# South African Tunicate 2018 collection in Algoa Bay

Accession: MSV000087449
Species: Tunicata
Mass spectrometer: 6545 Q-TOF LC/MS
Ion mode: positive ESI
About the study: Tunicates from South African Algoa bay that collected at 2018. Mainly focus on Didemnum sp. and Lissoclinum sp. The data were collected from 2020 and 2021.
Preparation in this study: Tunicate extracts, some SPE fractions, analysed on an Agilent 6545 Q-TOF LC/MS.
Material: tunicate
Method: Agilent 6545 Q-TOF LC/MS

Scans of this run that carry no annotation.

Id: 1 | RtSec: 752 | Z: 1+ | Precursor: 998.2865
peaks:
73.0463 | 15,
147.0646 | 26,
148.0632 | 10,
156.1379 | 8,
161.0936 | 9,
223.0608 | 12,
225.0571 | 8,
266.9983 | 12,
281.0508 | 33,
282.0463 | 14,
341.0178 | 81,
342.0171 | 13,
355.0691 | 100,
356.0706 | 40,
357.0679 | 37,
358.0680 | 8,
371.1012 | 28,
372.0971 | 12,
429.0873 | 30,
430.0881 | 19,
431.0860 | 14,
445.1231 | 10
//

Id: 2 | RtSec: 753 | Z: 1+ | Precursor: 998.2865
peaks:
223.0697 | 10,
281.0505 | 12,
297.0807 | 18,
341.0129 | 8,
343.0123 | 5,
355.0700 | 37,
356.0707 | 14,
357.0626 | 10,
371.0992 | 100,
372.1012 | 31,
373.1016 | 18,
374.0993 | 10,
429.0848 | 25,
430.0840 | 16,
445.1192 | 53,
446.1221 | 32,
447.1180 | 9,
503.1037 | 32,
504.1054 | 12,
519.1383 | 16,
939.6693 | 6,
998.2809 | 15
//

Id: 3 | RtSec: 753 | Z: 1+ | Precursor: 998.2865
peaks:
73.0465 | 33,
105.0678 | 10,
147.0634 | 13,
148.0653 | 17,
221.0830 | 24,
223.0627 | 20,
266.9970 | 18,
281.0497 | 69,
282.0534 | 15,
297.0823 | 16,
328.9639 | 10,
341.0162 | 56,
342.0184 | 24,
343.0104 | 19,
355.0698 | 100,
356.0693 | 74,
357.0670 | 25,
371.1006 | 23,
372.1011 | 21,
429.0909 | 48,
430.0906 | 32,
431.0854 | 14
//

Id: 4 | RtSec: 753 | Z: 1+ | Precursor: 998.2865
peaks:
55.0536 | 7,
73.0468 | 100,
147.0646 | 14,
149.0439 | 5,
149.0625 | 8,
150.0411 | 4,
177.0878 | 4,
181.0827 | 6,
207.0336 | 11,
221.0851 | 6,
225.0598 | 6,
266.9980 | 20,
268.0008 | 18,
281.0500 | 56,
282.0528 | 7,
284.0504 | 6,
341.0195 | 27,
342.0186 | 8,
343.0149 | 7,
355.0720 | 19,
356.0699 | 12,
357.0628 | 4
//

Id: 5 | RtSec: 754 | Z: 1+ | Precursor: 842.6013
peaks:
69.0712 | 37,
170.1974 | 19,
259.1521 | 16,
363.0964 | 48,
520.3252 | 17,
531.4009 | 5,
659.5295 | 10,
679.6646 | 5,
710.3779 | 13,
776.5287 | 11,
783.5330 | 18,
784.5333 | 9,
842.6119 | 100
//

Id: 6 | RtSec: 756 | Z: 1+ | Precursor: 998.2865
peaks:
73.0467 | 58,
147.0621 | 16,
186.0878 | 12,
223.0638 | 25,
267.0009 | 18,
281.0488 | 26,
283.0453 | 17,
297.0993 | 11,
326.9594 | 13,
341.0189 | 49,
342.0162 | 30,
343.0205 | 13,
355.0696 | 100,
356.0680 | 18,
357.0702 | 41,
371.1001 | 32,
372.1015 | 30,
373.0978 | 18,
373.2165 | 13,
429.0899 | 42,
430.0902 | 16,
490.3161 | 10
//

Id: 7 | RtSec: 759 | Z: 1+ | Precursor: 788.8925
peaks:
338.2400 | 5,
408.2746 | 15,
473.3978 | 11,
638.1522 | 6,
733.5060 | 10,
744.5546 | 21,
744.6323 | 17,
773.4877 | 6,
773.6210 | 5,
788.8916 | 100
//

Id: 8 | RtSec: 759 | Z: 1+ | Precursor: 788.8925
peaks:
69.0681 | 51,
85.1001 | 57,
97.0634 | 61,
146.9822 | 100,
177.1496 | 90,
184.0683 | 25,
197.1269 | 58,
255.1832 | 8,
292.2376 | 15,
365.2785 | 17,
472.2747 | 38,
481.3133 | 26,
506.3890 | 17,
532.0660 | 11,
536.6124 | 32,
661.4333 | 34,
733.5182 | 36,
788.8935 | 98
//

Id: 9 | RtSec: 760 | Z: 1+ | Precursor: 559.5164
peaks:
71.0841 | 2,
559.5171 | 100
//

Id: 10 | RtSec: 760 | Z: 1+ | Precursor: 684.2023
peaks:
69.0710 | 11,
73.0464 | 34,
147.0648 | 17,
207.0347 | 11,
208.0306 | 10,
221.0829 | 9,
222.0819 | 20,
239.2004 | 9,
281.0502 | 11,
295.1039 | 11,
341.0184 | 28,
343.0131 | 20,
355.0683 | 65,
356.0729 | 19,
357.0669 | 9,
429.0876 | 100,
430.0922 | 32,
431.0882 | 46,
432.0843 | 18,
515.4128 | 7,
651.1531 | 9,
684.2072 | 39
//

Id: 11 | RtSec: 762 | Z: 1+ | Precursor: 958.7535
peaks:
57.0698 | 17,
109.0997 | 31,
212.2091 | 20,
307.2614 | 79,
308.2658 | 16,
309.2792 | 56,
310.2788 | 29,
333.2799 | 7,
436.1670 | 7,
439.3300 | 17,
482.3394 | 9,
483.3731 | 2,
608.4849 | 5,
657.4438 | 9,
706.5116 | 3,
712.5103 | 21,
736.3779 | 3,
824.4398 | 6,
881.6647 | 7,
899.6299 | 2,
941.8544 | 9,
958.7555 | 100
//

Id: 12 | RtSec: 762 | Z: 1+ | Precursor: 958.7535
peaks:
67.0554 | 6,
71.0841 | 8,
81.0689 | 8,
89.0609 | 6,
95.0844 | 10,
99.0413 | 9,
117.0911 | 5,
134.0879 | 5,
137.0584 | 5,
223.1677 | 8,
289.2516 | 5,
293.2889 | 6,
307.2613 | 100,
308.2661 | 46,
309.2778 | 88,
310.2765 | 13,
340.2918 | 9,
552.3501 | 5,
649.4750 | 11,
721.5410 | 8,
899.6373 | 5,
943.6681 | 6
//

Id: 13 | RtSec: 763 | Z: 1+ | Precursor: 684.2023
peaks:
73.0469 | 14,
147.0651 | 9,
207.0297 | 12,
221.0841 | 19,
222.0829 | 6,
223.0750 | 7,
281.0512 | 13,
295.1006 | 16,
296.1059 | 5,
341.0163 | 35,
342.0227 | 8,
343.0144 | 10,
355.0692 | 27,
356.0709 | 16,
357.0709 | 7,
400.9817 | 4,
429.0885 | 100,
430.0881 | 43,
431.0877 | 25,
432.0828 | 7,
447.1205 | 4,
684.1998 | 22
//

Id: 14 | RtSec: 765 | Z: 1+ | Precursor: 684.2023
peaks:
73.0466 | 100,
74.0485 | 8,
147.0650 | 35,
148.0660 | 5,
207.0318 | 22,
208.0341 | 6,
221.0840 | 42,
222.0856 | 10,
223.0641 | 6,
223.0802 | 4,
266.9992 | 21,
281.0498 | 13,
282.0520 | 5,
324.9873 | 6,
325.9841 | 4,
341.0171 | 64,
342.0186 | 19,
343.0151 | 14,
355.0691 | 11,
356.0687 | 4,
400.9810 | 9,
402.9854 | 4
//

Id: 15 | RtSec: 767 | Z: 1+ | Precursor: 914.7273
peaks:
307.2656 | 63,
308.2681 | 7,
309.2788 | 100,
309.3492 | 1,
310.2798 | 14,
436.2904 | 6,
492.5422 | 5,
533.3497 | 8,
578.5113 | 13,
595.4233 | 6,
613.4062 | 5,
620.2757 | 11,
802.2115 | 5,
808.9479 | 1,
845.5569 | 2,
847.5828 | 6,
850.5726 | 3,
856.6878 | 4,
861.6125 | 4,
879.6540 | 13,
914.7255 | 46
//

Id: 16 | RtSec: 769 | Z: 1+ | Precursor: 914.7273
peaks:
161.1304 | 2,
175.9557 | 2,
179.1044 | 5,
184.0868 | 13,
303.2323 | 4,
307.2611 | 25,
309.2758 | 26,
310.2798 | 5,
311.2371 | 3,
377.3152 | 3,
632.4032 | 5,
705.5127 | 4,
782.5601 | 1,
783.4547 | 1,
847.5786 | 2,
881.6476 | 8,
914.7266 | 100
//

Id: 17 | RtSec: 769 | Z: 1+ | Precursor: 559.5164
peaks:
501.4121 | 3,
559.5156 | 100
//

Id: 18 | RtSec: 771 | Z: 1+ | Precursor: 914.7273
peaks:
79.0539 | 25,
184.0699 | 52,
307.2612 | 100,
307.7591 | 14,
309.2742 | 19,
369.1828 | 14,
383.3328 | 2,
487.2427 | 22,
549.2960 | 26,
595.4165 | 58,
615.4562 | 19,
782.5893 | 12,
914.7321 | 93
//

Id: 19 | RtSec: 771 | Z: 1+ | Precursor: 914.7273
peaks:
69.0709 | 26,
74.0973 | 14,
81.0697 | 32,
123.1151 | 9,
161.1354 | 25,
195.1341 | 11,
203.1718 | 10,
233.1284 | 12,
291.1749 | 12,
291.2683 | 15,
307.2639 | 39,
308.2659 | 46,
309.2786 | 100,
310.2868 | 11,
326.2143 | 11,
331.8940 | 13,
338.1759 | 8,
349.1972 | 13,
661.5947 | 11,
752.4991 | 10,
779.4331 | 11,
859.5950 | 12
//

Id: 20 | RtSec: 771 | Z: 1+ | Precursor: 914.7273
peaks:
81.0683 | 11,
91.0530 | 53,
95.0842 | 18,
135.1158 | 77,
149.1307 | 33,
191.1405 | 26,
263.1606 | 15,
290.2512 | 14,
307.2654 | 18,
308.2659 | 49,
309.2779 | 100,
408.3536 | 46,
561.3216 | 9,
599.3936 | 9,
606.3948 | 20,
632.4871 | 33,
635.3870 | 7,
658.4952 | 5,
683.5473 | 18,
690.5131 | 4,
781.3912 | 16
//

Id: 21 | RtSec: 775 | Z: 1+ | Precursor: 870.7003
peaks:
99.1138 | 3,
133.0826 | 14,
137.0587 | 5,
184.0728 | 4,
257.1530 | 24,
282.0511 | 11,
307.2619 | 16,
309.2791 | 78,
309.3468 | 1,
310.2761 | 24,
335.2688 | 14,
345.1140 | 24,
355.0674 | 3,
427.3005 | 4,
491.1011 | 2,
543.4809 | 8,
599.5005 | 8,
669.5430 | 17,
674.5264 | 11,
735.3881 | 4,
835.7073 | 11,
870.7002 | 100
//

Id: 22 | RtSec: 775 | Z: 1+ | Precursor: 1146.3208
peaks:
73.0475 | 15,
208.0316 | 14,
221.0838 | 14,
222.0805 | 27,
223.0634 | 15,
267.0019 | 10,
281.0490 | 53,
283.0471 | 16,
295.1035 | 15,
341.0186 | 54,
342.0133 | 10,
343.0145 | 18,
355.0684 | 100,
356.0685 | 14,
371.1009 | 65,
372.0968 | 29,
415.0482 | 10,
417.0232 | 10,
429.0879 | 60,
430.0940 | 25,
445.1132 | 55,
447.1138 | 14
//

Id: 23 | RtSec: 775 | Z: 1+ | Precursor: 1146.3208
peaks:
73.0461 | 100,
207.0333 | 14,
221.0842 | 39,
223.0675 | 22,
224.0654 | 8,
267.0007 | 46,
267.9942 | 18,
268.9931 | 8,
281.0522 | 37,
283.0503 | 10,
324.9836 | 10,
340.8765 | 10,
341.0169 | 77,
342.0161 | 23,
343.0174 | 24,
355.0675 | 81,
356.0729 | 36,
357.0676 | 12,
746.3804 | 12,
808.5651 | 9,
886.6081 | 7,
973.6536 | 15
//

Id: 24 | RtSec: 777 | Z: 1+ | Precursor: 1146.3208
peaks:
221.0876 | 26,
281.0501 | 65,
295.1081 | 23,
297.0996 | 63,
355.0704 | 51,
356.0707 | 29,
371.1002 | 100,
372.0952 | 46,
373.0978 | 53,
374.1062 | 29,
389.1049 | 21,
429.0906 | 33,
430.0891 | 32,
431.0836 | 25,
445.1180 | 89,
446.1134 | 46,
448.1287 | 32,
503.1035 | 50,
505.0999 | 26,
519.1368 | 85,
521.1319 | 41,
842.5988 | 28
//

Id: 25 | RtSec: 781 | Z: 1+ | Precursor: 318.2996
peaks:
83.0866 | 19,
95.0836 | 13,
127.0401 | 8,
170.1078 | 6,
256.2617 | 100,
256.3100 | 2,
257.2664 | 38,
318.3026 | 78
//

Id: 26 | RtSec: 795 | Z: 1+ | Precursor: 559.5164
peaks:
302.2025 | 26,
410.1561 | 14,
559.5109 | 100
//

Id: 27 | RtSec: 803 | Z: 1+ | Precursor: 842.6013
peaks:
57.0712 | 19,
86.0952 | 100,
93.0683 | 25,
115.0733 | 15,
131.0835 | 31,
136.1213 | 63,
146.9822 | 38,
182.1171 | 30,
197.0803 | 55,
249.0517 | 10,
333.0927 | 16,
394.2307 | 13,
401.2451 | 16,
445.2624 | 7,
461.2657 | 14,
487.3761 | 26,
496.3421 | 19,
547.4040 | 9,
639.5677 | 8,
659.5296 | 92,
783.5488 | 15,
784.5316 | 37
//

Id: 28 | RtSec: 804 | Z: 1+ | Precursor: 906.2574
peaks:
73.0466 | 40,
147.0644 | 52,
184.0727 | 24,
207.0313 | 54,
221.0850 | 83,
222.0830 | 47,
239.1406 | 19,
281.0522 | 52,
282.0528 | 32,
295.1036 | 25,
311.1015 | 23,
311.2932 | 25,
341.0191 | 99,
342.0165 | 65,
355.0710 | 100,
357.0602 | 18,
367.2200 | 18,
379.2069 | 22,
417.0365 | 20,
429.0872 | 41,
430.0865 | 27,
431.0810 | 32
//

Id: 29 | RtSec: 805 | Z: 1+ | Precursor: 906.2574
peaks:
59.0602 | 9,
73.0456 | 18,
97.1028 | 8,
147.0637 | 32,
148.0634 | 9,
175.1131 | 10,
207.0304 | 21,
207.1731 | 9,
208.0296 | 14,
209.0252 | 13,
221.0848 | 100,
266.9976 | 12,
281.0502 | 65,
341.0189 | 27,
342.0177 | 18,
343.0136 | 29,
355.0689 | 41,
356.0677 | 27,
400.9851 | 16,
429.0874 | 46,
430.0909 | 10,
431.0861 | 10
//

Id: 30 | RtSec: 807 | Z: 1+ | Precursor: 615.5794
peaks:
105.0681 | 22,
283.2573 | 36,
577.3989 | 1,
615.5729 | 100
//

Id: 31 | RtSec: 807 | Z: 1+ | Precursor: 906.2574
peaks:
143.0858 | 8,
147.0632 | 28,
165.1261 | 9,
207.0324 | 11,
221.0838 | 36,
269.0054 | 7,
281.0495 | 42,
295.1010 | 20,
355.0684 | 40,
356.0690 | 32,
357.0611 | 7,
401.9851 | 10,
409.1955 | 8,
429.0869 | 100,
430.0883 | 59,
431.0858 | 10,
433.0883 | 6,
503.1080 | 9,
578.4302 | 20,
597.3157 | 13,
606.5568 | 5,
906.2518 | 42
//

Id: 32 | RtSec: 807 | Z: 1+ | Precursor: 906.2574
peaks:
73.0466 | 74,
147.0645 | 63,
148.0645 | 10,
178.9693 | 13,
207.0329 | 75,
221.0847 | 70,
222.0845 | 17,
266.9969 | 11,
281.0487 | 100,
282.0491 | 17,
341.0162 | 50,
342.0144 | 17,
343.0132 | 45,
344.0174 | 9,
355.0695 | 98,
356.0721 | 43,
357.0620 | 26,
372.0973 | 19,
429.0888 | 43,
430.0909 | 38,
431.0872 | 16,
636.5601 | 10
//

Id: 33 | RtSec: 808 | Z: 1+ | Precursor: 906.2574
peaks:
147.0657 | 21,
221.0838 | 34,
222.0853 | 23,
223.0805 | 18,
281.0499 | 21,
282.0459 | 15,
283.0468 | 12,
295.1016 | 27,
344.0101 | 13,
355.0699 | 72,
356.0674 | 41,
358.0616 | 14,
429.0866 | 100,
430.0852 | 90,
431.0866 | 35,
432.0889 | 12,
503.1064 | 44,
504.1096 | 9,
571.1516 | 16,
786.1236 | 11,
848.5542 | 12,
906.2585 | 50
//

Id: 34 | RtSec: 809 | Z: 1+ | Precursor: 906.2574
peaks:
73.0462 | 44,
82.0636 | 13,
147.0652 | 45,
184.0696 | 13,
207.0326 | 14,
221.0831 | 86,
222.0831 | 19,
267.0007 | 27,
281.0503 | 83,
295.1027 | 16,
324.9844 | 12,
325.9811 | 17,
326.9672 | 17,
341.0197 | 68,
355.0717 | 100,
356.0701 | 46,
357.0701 | 25,
359.2890 | 12,
400.9878 | 22,
415.0439 | 18,
429.0895 | 27,
432.0816 | 14
//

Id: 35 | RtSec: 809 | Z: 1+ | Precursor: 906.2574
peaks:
73.0464 | 100,
74.0474 | 25,
81.0684 | 5,
97.1003 | 5,
143.1174 | 5,
145.0985 | 7,
147.0665 | 34,
148.0652 | 9,
149.0678 | 6,
207.0335 | 22,
221.0843 | 25,
222.0830 | 12,
223.0858 | 8,
266.9999 | 20,
268.9929 | 8,
281.0507 | 44,
326.9695 | 7,
341.0213 | 35,
343.0132 | 13,
355.0696 | 21,
356.0705 | 12,
659.4854 | 6
//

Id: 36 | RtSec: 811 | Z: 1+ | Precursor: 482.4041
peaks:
89.0590 | 83,
177.1100 | 12,
195.1200 | 51,
203.1114 | 35,
283.1752 | 100,
367.7991 | 23,
382.1770 | 6,
442.2918 | 3
//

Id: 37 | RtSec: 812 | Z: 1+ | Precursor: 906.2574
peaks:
73.0469 | 30,
221.0842 | 29,
281.0485 | 43,
295.1052 | 39,
341.0249 | 15,
355.0685 | 89,
356.0704 | 26,
357.0653 | 35,
369.1162 | 21,
370.1272 | 11,
378.2703 | 25,
416.0402 | 12,
429.0875 | 100,
430.0907 | 33,
431.0879 | 11,
445.1184 | 15,
503.1080 | 16,
547.4661 | 11,
645.3251 | 10,
836.6625 | 11,
891.2272 | 11,
906.2651 | 29
//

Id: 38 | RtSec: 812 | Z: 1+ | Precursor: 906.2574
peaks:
73.0466 | 35,
107.0836 | 13,
164.1495 | 17,
184.0719 | 12,
207.0292 | 20,
209.0258 | 14,
221.0841 | 96,
223.0887 | 12,
267.9994 | 27,
281.0500 | 78,
282.0512 | 12,
341.0164 | 71,
342.0150 | 14,
355.0690 | 100,
356.0706 | 94,
400.9834 | 18,
415.0343 | 17,
429.0867 | 42,
430.0826 | 15,
475.9982 | 12,
483.3624 | 11,
489.0486 | 16
//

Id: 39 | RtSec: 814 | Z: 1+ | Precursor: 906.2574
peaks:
73.0473 | 75,
74.0461 | 19,
147.0638 | 85,
148.0660 | 16,
193.1200 | 17,
207.0307 | 35,
221.0830 | 81,
222.0830 | 29,
223.0831 | 18,
267.9991 | 33,
281.0497 | 44,
282.0461 | 20,
283.0484 | 39,
313.2706 | 21,
341.0155 | 84,
343.0249 | 11,
355.0695 | 59,
356.0686 | 100,
415.0351 | 18,
429.0927 | 61,
430.0860 | 18,
431.0858 | 22
//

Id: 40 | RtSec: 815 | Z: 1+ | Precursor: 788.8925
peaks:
121.0617 | 27,
161.1316 | 64,
184.0716 | 51,
223.0983 | 29,
310.2781 | 49,
374.3107 | 20,
408.2368 | 24,
437.2682 | 28,
460.6986 | 14,
493.3840 | 100,
501.3645 | 15,
505.3593 | 17,
516.3687 | 22,
523.5162 | 50,
561.3052 | 20,
568.5574 | 30,
599.5015 | 56,
603.5231 | 20,
730.5994 | 14,
733.5046 | 16,
774.6382 | 27,
788.8981 | 97
//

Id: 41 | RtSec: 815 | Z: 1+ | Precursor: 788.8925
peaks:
85.0651 | 58,
149.1306 | 73,
184.0739 | 77,
263.2338 | 17,
265.2533 | 67,
282.1869 | 17,
364.3216 | 27,
430.3596 | 30,
449.3231 | 33,
453.3146 | 8,
493.3908 | 23,
495.3928 | 27,
507.3506 | 43,
564.7022 | 22,
585.5260 | 16,
606.4777 | 3,
745.5384 | 24,
788.8881 | 100
//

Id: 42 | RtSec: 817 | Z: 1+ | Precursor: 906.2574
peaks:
185.0956 | 12,
221.0808 | 23,
222.0895 | 20,
223.0805 | 19,
281.0509 | 32,
295.1019 | 6,
341.0158 | 17,
355.0678 | 44,
356.0698 | 15,
371.1007 | 6,
415.0346 | 5,
429.0883 | 100,
430.0910 | 38,
431.6575 | 6,
433.0835 | 9,
445.1172 | 4,
446.1161 | 7,
504.1000 | 5,
577.1151 | 4,
651.1382 | 4,
799.6840 | 4,
906.2529 | 22
//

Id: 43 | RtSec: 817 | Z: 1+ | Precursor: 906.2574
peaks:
73.0472 | 29,
74.0461 | 14,
147.0643 | 54,
180.0992 | 18,
202.1328 | 16,
221.0833 | 77,
231.1723 | 25,
266.9963 | 31,
281.0505 | 59,
295.1025 | 23,
341.0169 | 90,
344.0175 | 12,
355.0672 | 100,
356.0671 | 35,
357.0702 | 14,
401.9806 | 14,
429.0873 | 29,
430.0921 | 21,
431.0865 | 34,
470.2344 | 17,
477.3148 | 12,
599.5009 | 13
//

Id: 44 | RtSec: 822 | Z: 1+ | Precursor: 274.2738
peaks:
102.0908 | 100,
137.0579 | 34,
212.2357 | 43
//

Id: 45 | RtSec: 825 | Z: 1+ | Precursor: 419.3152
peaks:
57.0712 | 79,
71.0845 | 38,
85.1009 | 84,
127.1502 | 8,
149.0235 | 100
//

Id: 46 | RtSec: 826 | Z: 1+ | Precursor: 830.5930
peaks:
184.0721 | 100,
365.6613 | 5,
481.4383 | 8,
491.3317 | 19,
495.2133 | 7,
579.5218 | 8,
772.7069 | 15,
773.6230 | 6,
815.6450 | 3,
830.6025 | 81
//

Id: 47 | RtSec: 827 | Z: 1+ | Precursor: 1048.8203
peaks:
109.1000 | 26,
309.2776 | 91,
323.2940 | 5,
384.2439 | 33,
518.3197 | 11,
530.4160 | 2,
677.4771 | 12,
692.6332 | 4,
775.5239 | 6,
779.4549 | 13,
842.6185 | 5,
916.6953 | 4,
1015.7909 | 8,
1048.8201 | 100
//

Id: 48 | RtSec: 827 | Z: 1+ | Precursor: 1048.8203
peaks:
71.0855 | 5,
96.0893 | 4,
117.0906 | 7,
133.0849 | 5,
137.0573 | 7,
226.1663 | 6,
283.2604 | 8,
296.1810 | 4,
309.1883 | 12,
309.2776 | 100,
310.2795 | 31,
314.7767 | 3,
335.2936 | 10,
353.3022 | 13,
354.3149 | 4,
485.2120 | 7,
719.4648 | 3,
855.7916 | 11,
933.7313 | 8,
945.6649 | 2,
1032.6727 | 3,
1048.8149 | 7
//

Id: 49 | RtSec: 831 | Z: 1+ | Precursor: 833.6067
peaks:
74.1042 | 8,
184.0771 | 16,
265.2519 | 21,
360.2599 | 43,
487.3886 | 10,
498.3837 | 9,
499.8977 | 26,
533.3842 | 23,
536.3387 | 20,
544.4496 | 35,
548.4050 | 11,
561.4794 | 62,
575.4963 | 50,
632.5129 | 14,
633.5189 | 25,
692.4655 | 8,
787.6525 | 6,
833.6123 | 100
//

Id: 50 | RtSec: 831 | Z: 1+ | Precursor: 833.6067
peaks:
60.0802 | 17,
67.0552 | 14,
71.0725 | 13,
123.1139 | 8,
184.0732 | 100,
193.0474 | 2,
265.1805 | 8,
279.1965 | 4,
307.1924 | 5,
523.5875 | 3,
563.4642 | 4,
567.4489 | 3,
609.4532 | 2,
629.5467 | 3,
677.4445 | 3,
774.5145 | 2,
833.6044 | 28
//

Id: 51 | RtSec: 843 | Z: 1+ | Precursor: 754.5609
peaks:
71.0859 | 3,
146.9790 | 8,
166.0595 | 4,
184.0734 | 100,
185.0753 | 4,
216.1716 | 8,
281.0509 | 5,
313.3087 | 7,
387.8989 | 1,
400.3029 | 5,
423.3805 | 4,
528.2484 | 3,
549.5283 | 4,
587.9052 | 5,
657.1757 | 3,
670.4537 | 6,
695.4955 | 23,
696.5092 | 5,
697.4997 | 3,
747.5132 | 6,
749.9955 | 4,
754.5693 | 40
//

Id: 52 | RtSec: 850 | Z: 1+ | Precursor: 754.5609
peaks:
57.0686 | 1,
86.0938 | 2,
168.0741 | 2,
184.0728 | 100,
185.0742 | 11,
401.2466 | 2,
571.5060 | 2,
695.4916 | 6,
696.5038 | 6,
697.5071 | 1,
698.5075 | 2,
710.2897 | 2,
737.1646 | 1,
754.5657 | 65
//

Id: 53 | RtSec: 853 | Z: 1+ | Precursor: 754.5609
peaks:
57.0687 | 3,
71.0843 | 2,
86.0949 | 15,
146.9794 | 7,
168.0788 | 6,
184.0725 | 100,
184.8889 | 1,
185.0785 | 3,
186.0769 | 2,
473.2771 | 5,
496.3471 | 3,
571.5022 | 1,
573.5809 | 1,
695.4957 | 14,
696.4938 | 9,
697.4897 | 2,
722.5914 | 2,
754.5662 | 33
//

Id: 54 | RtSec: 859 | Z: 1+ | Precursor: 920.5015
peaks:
184.0731 | 100,
309.2043 | 14,
782.6286 | 7,
786.5454 | 3,
795.5236 | 4,
803.5423 | 8,
853.5692 | 2,
862.4773 | 6,
877.6525 | 2,
884.5559 | 9,
901.6700 | 1,
904.6010 | 2,
904.6877 | 1,
920.4974 | 41
//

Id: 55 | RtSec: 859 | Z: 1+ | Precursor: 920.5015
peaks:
86.0957 | 15,
104.1059 | 5,
125.0006 | 2,
146.9801 | 3,
184.0351 | 2,
184.0730 | 100,
185.0754 | 12,
198.0870 | 3,
221.1231 | 2,
261.0677 | 1,
386.0933 | 1,
463.3440 | 3,
514.3649 | 1,
554.4514 | 2,
577.3387 | 2,
711.4696 | 2,
721.4981 | 1,
737.4725 | 4,
757.4711 | 1,
795.5452 | 3,
876.4144 | 1
//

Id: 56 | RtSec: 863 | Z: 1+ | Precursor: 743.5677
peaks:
61.0833 | 6,
86.0951 | 5,
104.1051 | 5,
184.0732 | 100,
185.0753 | 5,
186.0768 | 1,
200.0889 | 4,
560.4991 | 3,
571.4633 | 3,
684.4268 | 2,
685.5090 | 1,
688.4622 | 2,
743.5684 | 38
//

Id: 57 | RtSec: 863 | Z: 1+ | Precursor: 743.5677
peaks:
60.0793 | 2,
61.0851 | 2,
69.0711 | 6,
86.0961 | 33,
87.1005 | 6,
104.1054 | 2,
105.1075 | 2,
106.1139 | 2,
124.9991 | 17,
127.0022 | 4,
146.9825 | 2,
166.0641 | 9,
168.0763 | 2,
184.0725 | 100,
185.0762 | 11,
196.0752 | 2,
198.0870 | 2,
299.8686 | 4,
561.5066 | 1,
645.5846 | 5
//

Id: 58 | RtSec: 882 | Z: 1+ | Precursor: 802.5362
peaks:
71.0849 | 5,
86.0968 | 11,
146.9802 | 11,
168.0733 | 6,
184.0729 | 100,
212.1161 | 5,
589.4463 | 4,
599.4316 | 4,
619.4632 | 12,
629.5106 | 5,
711.4371 | 5,
735.5490 | 4,
743.4537 | 8,
744.4613 | 12,
745.4733 | 6,
745.5137 | 8,
746.4381 | 4,
757.5099 | 4,
780.7076 | 4,
789.5227 | 8,
794.9865 | 4,
802.5290 | 75
//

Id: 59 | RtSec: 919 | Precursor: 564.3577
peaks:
89.0587 | 100,
90.0626 | 52,
131.0671 | 74,
133.0850 | 67,
177.1126 | 61,
179.1140 | 67,
184.0726 | 40,
219.1244 | 23,
235.1289 | 36,
257.0261 | 17,
308.9088 | 29,
353.2167 | 23,
358.1839 | 11,
428.7177 | 31,
518.6928 | 11,
544.7144 | 21,
547.3348 | 47,
548.3325 | 55,
549.3409 | 12
//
